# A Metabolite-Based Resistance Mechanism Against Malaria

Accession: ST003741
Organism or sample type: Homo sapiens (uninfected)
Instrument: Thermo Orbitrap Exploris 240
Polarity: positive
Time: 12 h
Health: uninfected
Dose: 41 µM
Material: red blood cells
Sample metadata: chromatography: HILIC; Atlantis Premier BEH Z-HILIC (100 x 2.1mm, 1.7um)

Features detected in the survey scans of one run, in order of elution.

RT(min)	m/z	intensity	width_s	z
13.77	896.8219	9.8e4	15	-
13.77	613.1585	9.5e4	133	-
13.77	805.5276	9.1e4	7	-
13.77	842.1114	8.3e4	10	3
13.77	885.7420	8.0e4	10	-
13.77	401.1104	7.4e4	6	-
13.77	485.0706	7.0e4	7	-
13.79	72.0807	5.8e5	10	-
13.79	147.1620	2.1e5	8	-
13.79	265.1868	1.7e5	6	-
13.79	134.0940	1.6e5	7	-
13.79	842.5562	1.1e5	9	-
13.79	797.9997	1.1e5	17	-
13.79	794.6840	1.1e5	17	-
13.79	838.2203	9.4e4	7	-
13.79	857.3688	8.9e4	8	-
13.79	840.7781	8.1e4	8	-
13.79	893.7621	7.7e4	8	-
13.80	890.2930	1.2e5	6	-
13.80	857.6699	1.1e5	7	-
13.80	838.4979	1.0e5	9	-
13.80	796.4735	1.0e5	9	-
13.80	796.0528	7.4e4	10	-
13.82	757.0513	2.0e5	9	-
13.82	799.9451	1.4e5	4	-
13.82	794.7340	1.3e5	7	-
13.82	840.1657	1.3e5	8	2
13.82	796.3686	1.3e5	16	-
13.82	892.8802	1.2e5	7	-
13.82	798.3673	1.1e5	6	-
13.82	857.2683	1.0e5	13	-
13.82	794.9475	9.0e4	9	-
13.82	813.2681	7.4e4	12	-
13.82	756.4504	7.1e4	9	2
13.83	846.7749	1.9e5	4	-
13.83	847.0536	1.7e5	6	-
13.83	840.2765	1.6e5	7	-
13.83	800.2081	1.1e5	7	-
13.83	841.9443	1.1e5	14	-
13.83	796.4204	1.0e5	9	-
13.83	839.5532	7.6e4	4	-
13.83	898.6434	7.3e4	11	-
13.85	798.9981	9.0e4	6	-
13.85	852.3056	8.0e4	11	-
13.86	798.4213	9.6e4	8	-
13.86	797.8428	7.8e4	14	-
13.90	838.8327	1.2e5	13	-
13.90	798.1057	9.6e4	12	-
13.90	374.3009	9.1e4	18	-
13.91	347.1669	1.4e5	7	-
13.91	847.7745	7.4e4	9	-
13.94	757.6518	1.1e5	6	2
13.94	893.8222	7.3e4	8	-
13.96	888.4103	8.5e4	21	-
13.96	802.2079	7.9e4	16	-
13.97	335.1921	2.4e5	7	-
13.97	839.1645	7.8e4	9	-
13.99	891.3533	1.3e5	11	-
13.99	887.1720	8.6e4	18	-
13.99	759.1525	7.2e4	8	-
14.00	757.0509	2.3e5	13	-
14.00	805.6878	9.5e4	18	-
14.00	723.4311	8.8e4	9	-
14.02	799.1052	1.6e5	12	-
14.02	805.6350	1.4e5	11	-
14.02	793.9962	9.5e4	8	-
14.02	723.2399	8.3e4	8	-
14.03	74.0972	2.0e5	4	-
14.03	896.8193	1.4e5	6	-
14.03	890.0599	1.3e5	6	-
14.03	894.4094	1.0e5	20	-
14.03	798.9991	8.9e4	6	-
14.05	842.9436	1.1e5	12	-
14.05	850.5595	7.3e4	10	-
14.06	375.3213	1.5e5	56	-
14.06	891.7064	1.4e5	6	-
14.06	846.4968	1.0e5	11	-
14.06	798.4211	9.4e4	14	-
14.06	756.5491	8.8e4	12	-
14.06	721.4783	8.3e4	20	-
14.06	798.1044	8.2e4	9	-
14.08	837.9410	1.3e5	10	-
14.08	798.0536	1.2e5	21	-
14.08	896.8797	1.0e5	13	-
14.08	841.8345	9.9e4	9	-
14.08	797.6851	9.2e4	8	-
14.08	797.6324	8.7e4	8	-
14.08	839.4973	8.1e4	8	-
14.08	794.7876	8.0e4	15	-
14.08	758.3509	8.0e4	8	-
14.08	802.6306	7.1e4	17	-
14.10	797.9481	1.2e5	5	-
14.10	850.2252	1.1e5	6	-
14.10	798.4737	7.6e4	18	-
14.10	218.9840	7.6e4	27	-
14.10	887.4683	7.5e4	8	-
14.11	846.6088	1.1e5	9	-
14.11	887.2902	9.9e4	9	-
14.11	842.1121	9.7e4	5	-
14.11	74.0976	9.4e4	29	-
14.11	802.1545	9.3e4	13	-
14.11	886.3482	9.2e4	17	-
14.11	796.6841	9.2e4	19	-
14.11	723.2867	9.1e4	10	-
14.13	843.7784	2.7e5	6	1
14.13	893.8781	1.6e5	15	-
14.13	891.7638	1.5e5	7	-
14.13	894.2322	1.2e5	15	-
14.13	839.6103	1.1e5	12	-
14.13	842.2219	1.0e5	13	-
14.13	837.8314	7.6e4	10	-
14.13	800.1033	7.6e4	18	-
14.13	892.6457	7.5e4	6	-
14.13	850.0550	7.0e4	17	-
14.14	889.9405	1.5e5	10	-
14.14	802.3662	1.3e5	5	-
14.14	839.0534	1.2e5	12	-
14.14	805.5294	1.2e5	16	-
14.14	888.0572	8.3e4	18	-
14.16	608.0881	2.0e5	8	-
14.16	797.8416	1.3e5	6	-
14.16	892.2344	1.2e5	6	-
14.16	723.2402	1.2e5	7	-
14.17	840.8891	1.2e5	11	-
14.17	890.1174	1.0e5	29	-
14.17	837.8863	8.8e4	6	-
14.17	291.1296	8.7e4	6	-
14.17	892.3531	8.4e4	19	-
14.17	756.5012	8.3e4	17	-
14.17	795.3679	8.1e4	7	-
14.17	850.5583	8.1e4	27	-
14.17	886.2936	7.4e4	16	-
14.19	805.5827	1.3e5	9	-
14.19	798.7898	1.2e5	8	-
14.19	888.7634	1.1e5	8	-
14.19	893.6432	9.7e4	20	-
14.19	798.6843	9.1e4	6	-
14.19	793.1563	8.8e4	6	-
14.19	758.1004	7.9e4	8	-
14.19	889.4680	7.1e4	6	-
14.20	319.1608	4.0e5	7	1
14.20	840.4995	2.3e5	20	-
14.20	844.0562	1.7e5	9	-
14.20	721.0968	1.6e5	13	-
14.20	802.3137	1.4e5	19	-
14.20	798.3144	1.3e5	10	-
14.20	894.4663	1.3e5	10	-
14.20	802.2605	1.1e5	5	-
14.20	721.0490	1.1e5	14	-
14.20	723.3350	1.0e5	11	-
14.20	858.1715	9.8e4	14	-
14.20	890.2930	9.6e4	14	-
14.20	849.6616	9.5e4	6	-
14.20	887.2324	9.0e4	10	-
14.20	799.7358	8.0e4	16	-
14.20	800.2085	7.8e4	15	-
14.20	858.1136	7.5e4	6	-
14.22	858.3919	8.2e4	6	-
14.22	844.0008	7.7e4	8	-
14.23	194.1173	2.8e5	80	-
14.23	842.3881	2.1e5	5	-
14.23	887.9975	1.8e5	6	-
14.23	802.4196	1.2e5	9	-
14.23	889.1741	9.3e4	8	-
14.23	802.0520	8.8e4	9	-
14.23	891.4697	8.2e4	5	-
14.23	889.2924	7.3e4	12	-
14.25	805.6351	1.4e5	4	-
14.25	845.7718	1.0e5	14	-
14.25	892.1751	1.0e5	20	-
14.25	805.7938	7.7e4	5	-
14.26	838.9973	2.0e5	6	-
14.26	839.8316	1.3e5	20	1
14.26	847.1080	1.2e5	10	-
14.26	813.1103	9.6e4	6	-
14.26	793.9459	8.8e4	17	-
14.28	846.7743	1.8e5	6	-
14.28	688.6389	1.6e5	8	-
14.28	802.2082	1.4e5	18	-
14.28	890.1751	1.2e5	13	-
14.28	891.2947	1.1e5	15	-
14.28	805.5292	9.2e4	5	-
14.28	795.6317	8.3e4	9	-
14.28	805.4240	7.4e4	8	-
14.28	842.8876	7.3e4	29	-
14.28	893.5276	6.9e4	7	-
14.29	838.1641	1.6e5	22	-
14.29	794.1568	1.3e5	20	-
14.29	723.2880	1.2e5	9	-
14.29	894.3487	9.2e4	19	-
14.31	850.4479	2.1e5	8	-
14.31	756.4007	1.5e5	7	-
14.31	723.1923	1.5e5	18	-
14.31	889.0571	1.4e5	26	-
14.31	894.0554	1.4e5	21	-
14.31	796.5266	1.4e5	17	-
14.31	887.1727	1.1e5	6	-
14.31	839.5545	1.1e5	17	-
14.31	891.3528	9.1e4	13	-
14.31	845.9404	8.6e4	11	-
14.33	896.4088	2.0e5	14	-
14.33	796.0003	1.2e5	10	-
14.33	794.7880	1.0e5	9	-
14.33	892.7043	9.7e4	10	-
14.33	849.2198	8.2e4	16	2
14.34	74.0971	2.7e5	5	-
14.34	894.2911	1.9e5	7	-
14.34	794.1025	1.5e5	34	-
14.34	850.5036	1.4e5	12	-
14.34	838.5546	1.2e5	11	-
14.34	844.2192	1.2e5	18	-
14.34	843.0001	1.2e5	8	-
14.34	896.8801	1.2e5	9	-
14.34	798.9999	9.7e4	17	-
14.34	793.8922	9.7e4	8	-
14.34	894.5254	7.5e4	7	-
14.36	184.0730	2.9e5	80	-
14.36	802.4188	1.9e5	4	-
14.36	892.2346	1.7e5	13	-
14.36	844.1085	1.7e5	10	-
14.36	802.3129	1.6e5	3	-
14.36	893.9954	1.5e5	16	-
14.36	838.4419	1.3e5	13	-
14.36	857.5689	1.3e5	12	-
14.36	759.1512	9.6e4	11	-
14.36	839.2777	8.1e4	17	-
14.36	61.0395	7.0e4	126	-
14.37	850.2243	1.6e5	14	-
14.37	891.5285	1.5e5	9	-
14.37	798.3687	1.0e5	19	-
14.37	896.8208	1.0e5	14	-
14.37	799.9974	8.2e4	37	-
14.39	840.2211	1.8e5	17	-
14.39	889.1174	1.6e5	6	-
14.39	893.4708	1.4e5	23	-
14.39	887.4666	1.2e5	27	-
14.39	839.3323	1.2e5	12	-
14.40	759.4021	3.5e5	10	-
14.40	798.2645	2.4e5	6	-
14.40	885.5218	1.5e5	14	-
14.40	839.2217	1.1e5	9	2
14.40	688.5019	9.7e4	15	-
14.40	721.6213	7.9e4	7	-
14.40	779.3354	6.9e4	9	-
14.42	167.0126	3.9e5	331	-
14.42	842.4997	2.6e5	6	-
14.42	799.8931	1.3e5	9	-
14.42	795.4205	1.3e5	12	-
14.42	858.3379	1.2e5	13	-
14.42	805.4234	9.3e4	7	-
14.42	798.8935	8.2e4	12	-
14.42	893.6437	7.9e4	6	-
14.42	885.4649	7.6e4	5	-
14.42	885.4086	7.6e4	9	-
14.43	888.2339	2.7e5	8	-
14.43	757.7526	2.2e5	6	-
14.43	838.6650	1.9e5	6	-
14.43	841.8892	1.3e5	9	-
14.43	261.0367	1.3e5	18	-
14.43	848.1606	1.2e5	14	-
14.43	839.3868	1.2e5	12	3
14.43	796.6322	1.2e5	9	-
14.43	892.5284	9.9e4	15	-
14.43	795.9469	9.4e4	6	-
14.43	889.4674	7.9e4	9	-
14.43	462.1937	7.0e4	6	-
14.45	805.7398	2.2e5	6	-
14.45	838.6096	1.6e5	17	-
14.45	802.4718	1.2e5	29	-
14.45	889.5274	1.0e5	25	-
14.45	799.6836	9.8e4	15	-
14.45	888.5268	8.3e4	10	-
14.46	896.3478	1.2e5	24	-
14.46	843.0551	1.2e5	17	-
14.46	234.1445	8.8e4	6	-
14.48	840.3324	2.5e5	22	-
14.48	759.6025	1.6e5	17	-
14.48	800.1563	1.6e5	8	-
14.48	796.5808	1.2e5	5	-
14.48	887.2862	1.2e5	4	-
14.48	899.1724	8.2e4	9	-
14.49	840.7217	2.0e5	4	-
14.49	793.9981	1.7e5	16	-
14.49	797.5804	1.6e5	17	-
14.49	794.0511	1.5e5	15	-
14.49	839.6660	1.5e5	17	-
14.49	798.0531	1.4e5	11	-
14.49	845.8863	1.3e5	27	-
14.49	756.5005	1.2e5	6	-
14.49	251.1851	7.3e4	316	-
14.51	794.7884	1.7e5	13	-
14.51	857.5679	1.3e5	8	2
14.51	843.2755	1.1e5	29	-
14.51	888.8220	1.1e5	17	-
14.51	688.4576	1.0e5	8	-
14.52	799.9971	2.0e5	7	-
14.52	887.3497	2.0e5	18	1
14.52	840.8881	1.4e5	20	-
14.52	850.2248	1.4e5	5	-
14.52	857.6693	1.3e5	18	-
14.54	894.1718	2.2e5	7	-
14.54	841.9985	2.2e5	11	-
14.54	688.7299	1.3e5	10	-
14.54	837.2773	9.5e4	14	-
14.56	796.4213	2.3e5	29	-
14.56	805.6877	1.4e5	20	-
14.56	721.0493	1.4e5	14	-
14.56	805.5300	1.2e5	15	-
14.56	839.4984	1.1e5	5	-
14.56	891.4694	1.1e5	17	-
14.56	885.4661	1.1e5	17	-
14.56	893.7586	8.9e4	12	-
14.57	799.0519	2.7e5	9	-
14.57	796.3691	2.3e5	9	-
14.57	802.1569	1.7e5	5	-
14.57	802.2608	1.7e5	48	-
14.57	794.8937	1.6e5	33	-
14.57	839.6096	1.5e5	23	-
14.57	756.3995	1.3e5	9	-
14.57	837.1649	1.2e5	7	-
14.57	840.0531	1.1e5	7	-
14.57	894.4096	9.7e4	5	-
14.57	897.6408	9.5e4	6	-
14.57	837.2194	9.0e4	25	-
14.59	842.7217	2.2e5	11	-
14.59	838.3860	1.9e5	8	-
14.59	858.3377	1.9e5	11	-
14.59	890.0577	1.8e5	4	-
14.59	846.6087	1.7e5	12	3
14.59	800.3670	1.7e5	6	-
14.59	797.6328	1.4e5	11	-
14.59	844.0539	1.4e5	12	-
14.59	894.5834	1.3e5	7	-
14.59	799.7872	1.1e5	8	-
14.59	758.3505	9.8e4	6	-
14.59	795.0518	8.4e4	7	-
14.60	888.2915	2.5e5	16	-
14.60	838.1649	2.4e5	13	-
14.60	794.7361	2.1e5	6	-
14.60	756.6008	1.7e5	18	-
14.60	840.7755	1.3e5	7	-
14.60	779.7007	1.2e5	25	-
14.60	795.4712	1.2e5	8	-
14.60	795.4199	1.2e5	17	-
14.62	757.5020	6.2e5	13	-
14.62	796.1575	2.7e5	9	-
14.62	842.6670	2.4e5	12	2
14.62	843.9441	2.4e5	3	-
14.62	796.5269	1.8e5	15	-
14.62	844.7182	1.5e5	20	-
14.62	899.0546	8.5e4	12	-
14.62	245.2333	8.4e4	37	-
14.62	892.7623	8.4e4	21	-
14.62	839.4446	7.6e4	7	-
14.63	857.1679	1.4e5	7	2
14.63	755.0492	1.2e5	5	-
14.63	842.9994	1.1e5	20	-
14.63	858.4517	8.5e4	9	-
14.63	805.8449	7.2e4	6	-
14.65	838.2201	1.9e5	47	-
14.65	837.2744	1.8e5	6	-
14.65	799.6329	1.5e5	33	-
14.65	842.8895	1.2e5	7	-
14.65	813.0047	1.1e5	9	-
14.65	793.3135	1.0e5	5	-
14.65	794.2085	7.5e4	18	-
14.65	805.8976	7.5e4	12	-
14.66	843.4994	2.9e5	16	-
14.66	892.0590	2.6e5	10	-
14.66	794.4194	1.2e5	12	-
14.66	887.9385	1.2e5	17	-
14.66	837.1078	1.1e5	12	-
14.66	838.4974	1.0e5	13	-
14.66	758.6513	9.9e4	11	-
14.66	895.4662	8.0e4	7	-
14.68	838.2747	2.1e5	8	-
14.68	891.5872	1.7e5	5	-
14.68	892.4693	1.6e5	13	-
14.68	891.3525	1.6e5	13	-
14.68	850.3353	1.5e5	15	-
14.68	886.5258	1.2e5	10	-
14.68	793.1558	1.1e5	7	-
14.68	858.3934	1.1e5	8	-
14.68	839.7767	1.1e5	23	3
14.68	805.7409	1.1e5	9	-
14.68	892.4108	1.0e5	14	-
14.68	723.1448	1.0e5	11	-
14.68	849.0505	7.4e4	7	-
14.69	171.1490	2.6e5	486	-
14.69	721.5263	2.4e5	23	-
14.69	688.5476	1.8e5	23	-
14.69	837.8861	1.6e5	16	-
14.69	892.9387	1.6e5	38	-
14.69	723.2404	1.6e5	7	-
14.69	844.8310	1.1e5	32	-
14.69	845.8290	1.0e5	9	-
14.69	850.6151	9.8e4	6	-
14.71	841.8349	2.8e5	8	-
14.71	839.6649	2.2e5	8	-
14.71	844.6626	1.8e5	14	-
